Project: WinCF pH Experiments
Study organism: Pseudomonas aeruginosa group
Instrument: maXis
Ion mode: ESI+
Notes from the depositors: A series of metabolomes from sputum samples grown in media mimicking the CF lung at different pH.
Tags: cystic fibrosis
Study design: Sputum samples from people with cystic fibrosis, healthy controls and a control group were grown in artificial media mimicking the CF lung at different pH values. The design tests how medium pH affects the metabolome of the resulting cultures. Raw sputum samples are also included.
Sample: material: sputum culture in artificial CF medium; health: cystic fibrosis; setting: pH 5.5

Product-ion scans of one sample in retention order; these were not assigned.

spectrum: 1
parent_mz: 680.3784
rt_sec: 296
mzs: [89.105,138.060,184.073,209.085,253.140,353.225,365.950,421.069,424.298,427.144,437.193,438.198,510.275,606.996]
intensities: [11,14,11,11,16,11,11,10,11,12,100,54,20,12]

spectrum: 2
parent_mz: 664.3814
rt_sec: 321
mzs: [118.090,194.115,210.964,214.111,222.883,250.180,256.023,261.086,417.951,437.111,437.192,438.194,440.196,505.858]
intensities: [11,11,11,13,12,11,12,11,11,11,100,18,11,11]

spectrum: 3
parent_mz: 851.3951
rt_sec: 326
mzs: [140.069,152.054,215.133,216.154,238.181,284.865,299.157,338.238,421.216,437.193,437.252,438.190,439.197,440.976]
intensities: [15,12,13,13,13,13,16,13,13,100,15,30,15,14]

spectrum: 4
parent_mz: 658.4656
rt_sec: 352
mzs: [229.165,243.123,244.261,245.263,287.154,288.293,297.272,371.154,387.194,391.221,414.916,437.191,457.116,544.108]
intensities: [15,13,100,16,12,12,15,14,14,14,12,27,13,12]

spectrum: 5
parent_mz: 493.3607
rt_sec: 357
mzs: [184.072,250.132,250.177,251.181,252.169,261.144,263.152,266.171,302.177,335.174,347.232,359.239,437.189,458.857]
intensities: [11,15,100,15,11,12,11,68,12,13,11,11,14,13]

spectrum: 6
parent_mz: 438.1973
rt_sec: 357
mzs: [111.054,135.114,142.944,209.019,210.115,215.019,223.017,259.089,283.233,303.120,304.129,337.149,373.143,438.199]
intensities: [22,20,26,29,23,22,27,21,31,37,23,26,20,100]

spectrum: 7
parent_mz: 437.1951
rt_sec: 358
mzs: [92.057,107.084,112.111,152.062,180.987,202.100,207.112,210.191,299.240,303.120,303.175,337.202,393.159,437.196]
intensities: [9,9,8,9,10,10,7,12,8,14,9,10,8,100]

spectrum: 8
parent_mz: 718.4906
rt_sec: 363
mzs: [86.097,145.051,184.074,257.259,283.330,302.268,304.283,305.288,331.252,377.215,402.352,407.135,437.196,438.195]
intensities: [7,7,7,7,7,9,100,11,7,7,7,7,38,14]

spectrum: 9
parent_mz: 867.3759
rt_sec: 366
mzs: [370.251,374.975,379.027,437.196,438.194,453.169,453.237,454.173,455.169,479.270,500.951,523.048,603.565,605.552]
intensities: [9,8,9,12,11,100,12,39,15,10,8,9,8,32]

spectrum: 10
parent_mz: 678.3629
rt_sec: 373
mzs: [103.051,112.110,209.117,292.225,322.158,337.104,341.290,343.139,401.093,437.195,438.193,439.199,450.173,493.252]
intensities: [11,12,11,11,12,17,11,10,11,100,18,16,11,20]

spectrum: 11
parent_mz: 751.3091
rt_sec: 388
mzs: [81.069,184.072,337.105,337.239,338.112,339.251,374.217,377.987,391.220,437.195,438.199,438.254,439.195,529.176]
intensities: [6,16,73,10,24,10,6,6,6,100,33,6,11,6]

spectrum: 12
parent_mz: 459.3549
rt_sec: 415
mzs: [89.064,108.085,121.065,157.061,169.045,183.074,184.069,258.079,272.124,273.112,359.295,375.206,423.283,459.356]
intensities: [11,12,13,12,13,13,11,11,12,12,13,14,11,100]
